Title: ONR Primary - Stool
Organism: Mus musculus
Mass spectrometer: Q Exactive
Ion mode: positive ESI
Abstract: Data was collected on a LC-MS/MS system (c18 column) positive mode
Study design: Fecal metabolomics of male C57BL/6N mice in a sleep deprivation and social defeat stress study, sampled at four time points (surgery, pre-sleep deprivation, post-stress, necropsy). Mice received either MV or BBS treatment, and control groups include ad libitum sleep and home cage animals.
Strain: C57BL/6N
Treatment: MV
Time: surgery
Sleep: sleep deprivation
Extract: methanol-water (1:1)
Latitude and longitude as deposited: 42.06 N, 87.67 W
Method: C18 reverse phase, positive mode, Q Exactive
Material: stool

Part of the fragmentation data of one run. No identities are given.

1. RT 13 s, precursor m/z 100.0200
58.998   712
59.999   40
77.008   569
78.009   33
82.014   999
83.014   41
95.019   96

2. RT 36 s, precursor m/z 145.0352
84.960   276
97.008   98
98.097   39
102.970   44
121.966   62
122.019   999

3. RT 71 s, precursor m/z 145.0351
84.960   299
97.008   61
102.970   51
104.008   34
117.070   83
121.966   39
122.019   999

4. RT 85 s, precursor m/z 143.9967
84.960   999
97.008   95
102.970   174
120.023   258
120.981   42
121.966   43
122.019   514

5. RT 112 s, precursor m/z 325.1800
84.081   66
86.869   60
97.068   63
162.973   64
207.112   617
225.122   76
325.176   999

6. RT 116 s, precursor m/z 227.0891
58.001   38
65.908   47
84.081   108
86.096   52
101.060   52
126.054   48
227.089   999

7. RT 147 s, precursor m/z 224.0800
67.054   75
125.015   948
126.019   32
138.994   39
153.070   40
154.077   49
163.030   110
165.011   48
179.062   578
180.065   33
189.046   107
206.073   136
207.057   999
208.060   47
224.083   189

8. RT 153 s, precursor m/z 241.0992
67.054   111
127.012   999
128.015   170
153.028   35
154.022   111
165.028   188
166.032   37
167.007   39
181.059   576
182.062   150
191.043   86
209.054   520
210.057   153
222.086   761
223.089   252
241.099   327

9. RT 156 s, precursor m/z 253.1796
81.070   708
95.085   999
97.065   165
101.060   149
105.070   164
107.086   397
109.101   373
119.086   434
121.102   203
133.102   198
135.117   162
147.117   141
175.149   351
189.164   134
193.159   162
217.159   161
235.170   493
253.182   679

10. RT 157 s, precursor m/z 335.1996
55.055   33
70.065   29
84.081   108
100.076   60
101.060   53
176.110   30
218.121   52
287.795   28
306.856   29
335.199   999

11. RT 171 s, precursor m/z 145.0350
84.960   193
97.008   81
102.970   43
117.070   57
121.966   57
122.019   999

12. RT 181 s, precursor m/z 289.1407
55.055   64
67.054   57
81.070   53
84.081   87
105.070   71
119.086   59
121.065   57
145.065   44
147.080   50
158.060   50
159.081   56
161.096   85
161.132   43
164.071   74
164.983   45
174.113   42
271.169   71
289.142   999

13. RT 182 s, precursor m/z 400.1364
70.066   46
70.071   22
84.081   112
86.096   28
400.137   999

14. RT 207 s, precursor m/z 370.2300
64.021   17
69.070   22
81.070   19
84.081   36
109.101   26
351.216   18
370.228   999

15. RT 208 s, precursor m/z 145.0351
84.960   157
97.007   102
102.970   34
117.070   30
121.966   60
122.019   999
145.035   31

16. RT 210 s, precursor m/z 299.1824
107.049   999
108.052   32
145.065   31
147.044   37
161.060   42
187.038   36
193.049   47
205.050   39
225.091   35
239.070   173
253.086   226
253.195   52
281.081   104

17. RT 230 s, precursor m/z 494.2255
147.066   42
195.212   33
202.084   999
203.088   53
313.152   32
325.153   136
369.142   99
494.224   654

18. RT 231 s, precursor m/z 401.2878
155.106   22
167.070   46
185.231   21
276.123   43
401.290   999

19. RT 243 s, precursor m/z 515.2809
175.039   165
299.805   135
352.305   164
357.755   137
515.278   999

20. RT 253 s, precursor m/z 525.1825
123.081   34
275.071   36
409.205   155
427.216   728
428.221   117
445.226   999
446.229   141
463.237   35
468.243   34
468.857   32
525.182   236

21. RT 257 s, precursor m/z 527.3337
107.085   38
152.975   33
393.210   410
409.210   35
411.221   999
412.223   140
429.230   601
430.234   117
447.241   455
448.245   46
465.255   46
491.171   35
509.187   155
527.328   672

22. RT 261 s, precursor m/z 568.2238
89.066   57
264.280   64
288.013   64
319.875   82
393.210   430
411.221   886
412.223   77
429.230   624
447.242   638
448.909   69
509.189   128
527.198   999
545.212   142

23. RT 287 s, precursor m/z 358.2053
56.965   33
81.070   33
109.101   32
311.277   96
317.178   521
318.183   32
333.175   31
335.189   999
336.193   152
353.201   135

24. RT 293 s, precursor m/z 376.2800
51.967   24
109.101   43
137.014   118
139.010   47
145.841   33
190.124   37
317.179   55
335.188   123
339.991   33
376.285   999

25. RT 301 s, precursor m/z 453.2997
81.070   346
95.085   561
107.085   485
109.101   408
119.085   511
121.101   600
133.101   393
145.101   575
147.117   359
159.117   549
161.133   481
173.132   762
175.148   426
187.148   999
201.164   424
407.292   305
435.289   288
453.297   853

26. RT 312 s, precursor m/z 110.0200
67.055   116
72.937   43
77.999   140
81.070   38
87.004   999
88.004   109
96.009   86
97.009   39

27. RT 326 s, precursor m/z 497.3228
62.964   60
94.113   61
95.086   96
107.967   65
183.867   62
400.833   74
413.268   350
435.249   94
497.322   999

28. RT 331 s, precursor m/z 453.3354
81.070   421
93.070   399
95.085   999
105.070   403
107.086   703
109.101   519
119.085   603
121.101   601
133.101   388
145.101   562
147.116   558
159.117   816
161.132   462
173.132   598
175.148   800
187.147   525
201.164   757
215.179   816

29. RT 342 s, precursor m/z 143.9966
56.965   80
62.929   156
70.013   206
79.018   989
84.960   846
88.023   438
97.007   121
102.970   150
103.955   72
120.024   237
120.965   90
120.981   72
121.966   791
122.019   999
128.062   59

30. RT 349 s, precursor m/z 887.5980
206.830   55
283.052   62
415.274   57
447.244   198
465.503   67
495.308   999
496.312   193
535.468   51
782.891   57

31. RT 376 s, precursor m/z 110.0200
67.054   80
72.937   39
77.999   133
87.004   999
88.004   83
90.948   31
96.009   69
97.009   38

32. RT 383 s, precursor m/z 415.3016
115.036   325
119.085   10
145.061   27
161.132   11
255.211   24
273.222   32
323.254   14
415.302   999

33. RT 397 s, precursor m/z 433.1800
119.085   999
120.089   42
255.211   137
273.221   127
407.968   30

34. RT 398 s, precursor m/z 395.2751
95.085   45
107.085   30
109.101   45
119.085   60
121.101   32
123.044   32
123.117   27
137.060   33
147.117   27
161.134   27
163.149   31
175.150   30
177.090   37
187.147   34
219.216   28
255.212   30
354.185   31
395.277   999

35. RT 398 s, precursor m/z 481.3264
60.922   43
86.096   59
89.006   48
104.107   149
213.235   56
268.206   45
463.841   61
481.328   999

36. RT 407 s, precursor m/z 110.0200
67.055   38
77.999   130
87.004   999
88.004   83
90.948   31
96.009   80

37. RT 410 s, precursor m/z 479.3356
109.101   59
115.037   358
438.661   79
479.334   999

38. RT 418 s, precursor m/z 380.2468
189.006   35
321.209   573
322.213   66
338.184   32
339.220   999
340.224   108
357.231   444
358.235   40
380.246   37

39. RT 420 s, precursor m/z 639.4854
321.209   448
339.220   999
340.223   54
355.243   57
357.232   623
357.273   51
358.234   95
639.484   176

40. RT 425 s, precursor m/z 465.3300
54.891   44
96.939   44
179.881   44
180.996   45
217.818   41
229.960   48
294.313   165
312.325   91
448.315   45
465.336   999

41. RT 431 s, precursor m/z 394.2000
123.044   42
351.162   172
353.177   460
354.181   70
369.173   65
371.188   999
372.192   110

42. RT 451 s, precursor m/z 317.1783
56.965   58
143.969   68
145.817   64
209.045   61
292.363   68
303.319   93
317.178   999

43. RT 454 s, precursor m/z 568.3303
60.908   48
69.959   56
119.058   56
373.294   62
414.727   79
490.028   67
527.303   142
535.331   66
545.315   999
546.318   104
553.827   60

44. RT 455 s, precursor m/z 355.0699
61.011   195
67.055   49
73.047   437
77.005   91
79.021   214
91.057   999
93.037   214
95.016   481
117.073   250
131.089   313
241.056   64
268.979   87
285.009   547
286.008   69
308.896   75
313.292   63
331.303   112
355.069   309

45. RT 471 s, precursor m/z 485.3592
256.916   23
277.837   24
321.276   86
322.280   21
349.207   41
485.360   999

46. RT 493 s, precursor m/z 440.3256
107.979   12
117.895   9
125.095   12
158.033   141
160.050   16
241.199   11
305.281   94
440.325   999

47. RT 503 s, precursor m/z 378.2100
56.907   39
298.371   52
333.150   74
335.166   443
337.182   999
338.185   82
355.192   588

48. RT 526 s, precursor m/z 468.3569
100.931   19
130.066   23
186.065   114
305.282   79
468.357   999

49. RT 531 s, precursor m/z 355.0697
61.011   152
73.047   375
75.026   142
77.006   119
79.021   198
91.057   999
93.037   219
95.016   333
103.075   42
117.073   173
131.088   232
268.979   149
285.009   569
286.008   53
303.019   40
308.901   38
331.303   106
355.070   431

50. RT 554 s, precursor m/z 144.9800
62.929   201
103.955   108
121.966   999
144.982   46

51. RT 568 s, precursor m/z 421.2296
57.070   423
68.924   52
115.076   60
158.065   60
193.107   54
201.849   79
253.042   999
265.872   61
309.104   402
310.110   77
365.169   282

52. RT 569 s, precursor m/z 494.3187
57.070   319
196.026   32
253.042   999
253.066   52
287.925   38
309.104   688
313.334   33
365.167   939
366.172   80
421.232   248
440.073   38

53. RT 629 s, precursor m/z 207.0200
115.964   999
116.972   66
133.974   294
156.990   46
165.991   44
184.001   101

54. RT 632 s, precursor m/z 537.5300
281.294   338
282.278   999
283.282   42
299.304   213

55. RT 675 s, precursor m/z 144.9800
62.929   202
103.955   106
121.966   999
144.982   42

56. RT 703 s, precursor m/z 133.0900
64.928   81
89.002   343
89.060   999
90.001   73
98.007   135
99.006   41
105.070   38
117.960   35
123.964   79
124.075   35

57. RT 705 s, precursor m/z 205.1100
72.937   67
90.948   31
113.964   999
131.974   383
154.990   83
162.102   32
163.098   98
164.082   43
205.108   174

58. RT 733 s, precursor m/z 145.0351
62.929   47
84.960   158
97.008   83
102.970   36
121.966   275
122.019   999
